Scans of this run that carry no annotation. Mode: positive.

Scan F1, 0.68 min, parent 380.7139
x = 101.071; intensity = 4,
x = 102.057; intensity = 3,
x = 129.065; intensity = 3,
x = 136.061; intensity = 14,
x = 145.097; intensity = 7,
x = 147.113; intensity = 4,
x = 148.061; intensity = 3,
x = 155.081; intensity = 3,
x = 162.078; intensity = 25,
x = 173.093; intensity = 9,
x = 188.057; intensity = 16,
x = 192.052; intensity = 14,
x = 201.088; intensity = 4,
x = 206.068; intensity = 10,
x = 234.061; intensity = 16,
x = 252.073; intensity = 100,
x = 253.078; intensity = 5,
x = 329.144; intensity = 4

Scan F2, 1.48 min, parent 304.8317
x = 84.082; intensity = 28,
x = 86.097; intensity = 11,
x = 102.056; intensity = 15,
x = 110.072; intensity = 100,
x = 129.101; intensity = 25,
x = 130.087; intensity = 24,
x = 138.068; intensity = 11,
x = 147.112; intensity = 10,
x = 164.117; intensity = 11,
x = 166.062; intensity = 30,
x = 176.118; intensity = 9,
x = 178.134; intensity = 15,
x = 209.140; intensity = 15,
x = 220.108; intensity = 26,
x = 223.154; intensity = 21,
x = 237.135; intensity = 41,
x = 251.149; intensity = 15,
x = 258.146; intensity = 19

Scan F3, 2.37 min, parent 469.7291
x = 112.088; intensity = 6,
x = 120.080; intensity = 100,
x = 121.084; intensity = 14,
x = 130.047; intensity = 6,
x = 136.076; intensity = 26,
x = 142.063; intensity = 6,
x = 175.085; intensity = 8,
x = 187.140; intensity = 6,
x = 212.070; intensity = 12,
x = 217.100; intensity = 11,
x = 226.121; intensity = 6,
x = 229.153; intensity = 7,
x = 244.130; intensity = 21,
x = 245.094; intensity = 10,
x = 250.124; intensity = 6,
x = 262.116; intensity = 7,
x = 303.148; intensity = 7,
x = 330.114; intensity = 6

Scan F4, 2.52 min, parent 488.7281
x = 120.081; intensity = 100,
x = 121.083; intensity = 8,
x = 129.065; intensity = 5,
x = 140.081; intensity = 5,
x = 158.093; intensity = 4,
x = 173.057; intensity = 4,
x = 175.119; intensity = 11,
x = 177.102; intensity = 11,
x = 205.096; intensity = 6,
x = 255.145; intensity = 32,
x = 272.173; intensity = 8,
x = 276.131; intensity = 10,
x = 288.081; intensity = 11,
x = 326.181; intensity = 4,
x = 343.210; intensity = 21,
x = 359.120; intensity = 6,
x = 458.236; intensity = 12,
x = 459.238; intensity = 5

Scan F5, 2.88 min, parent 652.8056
x = 84.082; intensity = 10,
x = 129.102; intensity = 100,
x = 130.088; intensity = 8,
x = 130.105; intensity = 9,
x = 147.112; intensity = 15,
x = 209.093; intensity = 11,
x = 213.086; intensity = 17,
x = 226.118; intensity = 36,
x = 244.130; intensity = 30,
x = 258.145; intensity = 17,
x = 276.156; intensity = 14,
x = 344.126; intensity = 20,
x = 389.238; intensity = 10,
x = 415.164; intensity = 16,
x = 544.205; intensity = 27,
x = 545.209; intensity = 9,
x = 585.254; intensity = 9,
x = 652.805; intensity = 86

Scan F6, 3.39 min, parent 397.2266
x = 84.082; intensity = 3,
x = 86.098; intensity = 4,
x = 110.071; intensity = 3,
x = 120.081; intensity = 5,
x = 129.102; intensity = 10,
x = 143.117; intensity = 9,
x = 173.129; intensity = 9,
x = 229.155; intensity = 14,
x = 244.126; intensity = 3,
x = 272.139; intensity = 4,
x = 273.122; intensity = 3,
x = 274.156; intensity = 6,
x = 288.132; intensity = 6,
x = 326.093; intensity = 4,
x = 327.099; intensity = 11,
x = 339.099; intensity = 4,
x = 354.112; intensity = 100,
x = 355.113; intensity = 8

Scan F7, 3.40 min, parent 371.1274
x = 86.099; intensity = 5,
x = 106.065; intensity = 4,
x = 110.071; intensity = 4,
x = 120.078; intensity = 5,
x = 129.102; intensity = 4,
x = 148.074; intensity = 36,
x = 149.081; intensity = 8,
x = 155.080; intensity = 3,
x = 166.086; intensity = 100,
x = 167.088; intensity = 9,
x = 200.031; intensity = 3,
x = 228.034; intensity = 14,
x = 231.149; intensity = 2,
x = 273.160; intensity = 5

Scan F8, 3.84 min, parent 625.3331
x = 393.970; intensity = 3,
x = 413.976; intensity = 2,
x = 415.972; intensity = 2,
x = 455.988; intensity = 3,
x = 475.993; intensity = 3,
x = 477.989; intensity = 5,
x = 540.005; intensity = 13,
x = 541.009; intensity = 2,
x = 558.017; intensity = 4,
x = 622.029; intensity = 100,
x = 623.031; intensity = 26

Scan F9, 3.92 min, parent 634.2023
x = 86.096; intensity = 7,
x = 136.075; intensity = 9,
x = 141.102; intensity = 5,
x = 159.089; intensity = 5,
x = 186.122; intensity = 7,
x = 199.179; intensity = 17,
x = 214.117; intensity = 7,
x = 227.176; intensity = 26,
x = 228.179; intensity = 5,
x = 279.136; intensity = 5,
x = 285.154; intensity = 7,
x = 326.244; intensity = 9,
x = 520.267; intensity = 5,
x = 536.236; intensity = 100,
x = 537.240; intensity = 41,
x = 538.235; intensity = 13,
x = 554.248; intensity = 10,
x = 555.248; intensity = 6

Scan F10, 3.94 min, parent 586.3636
x = 70.070; intensity = 6,
x = 86.096; intensity = 15,
x = 120.082; intensity = 7,
x = 129.101; intensity = 5,
x = 180.099; intensity = 6,
x = 186.122; intensity = 6,
x = 199.180; intensity = 36,
x = 227.176; intensity = 48,
x = 228.177; intensity = 7,
x = 229.155; intensity = 12,
x = 243.128; intensity = 7,
x = 247.111; intensity = 100,
x = 248.114; intensity = 18,
x = 249.108; intensity = 5,
x = 360.200; intensity = 8,
x = 558.009; intensity = 6,
x = 583.377; intensity = 6,
x = 584.276; intensity = 5

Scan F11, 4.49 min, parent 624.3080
x = 393.971; intensity = 2,
x = 475.993; intensity = 2,
x = 477.989; intensity = 4,
x = 540.005; intensity = 11,
x = 558.015; intensity = 4,
x = 622.029; intensity = 100

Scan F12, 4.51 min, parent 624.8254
x = 393.970; intensity = 3,
x = 455.988; intensity = 2,
x = 475.992; intensity = 3,
x = 477.990; intensity = 4,
x = 540.006; intensity = 11,
x = 558.016; intensity = 4,
x = 622.029; intensity = 100,
x = 623.032; intensity = 16

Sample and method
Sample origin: Mus musculus
Mass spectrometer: impact
Method: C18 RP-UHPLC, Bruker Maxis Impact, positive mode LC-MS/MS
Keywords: GNPS, Metabolomics, mus musculus
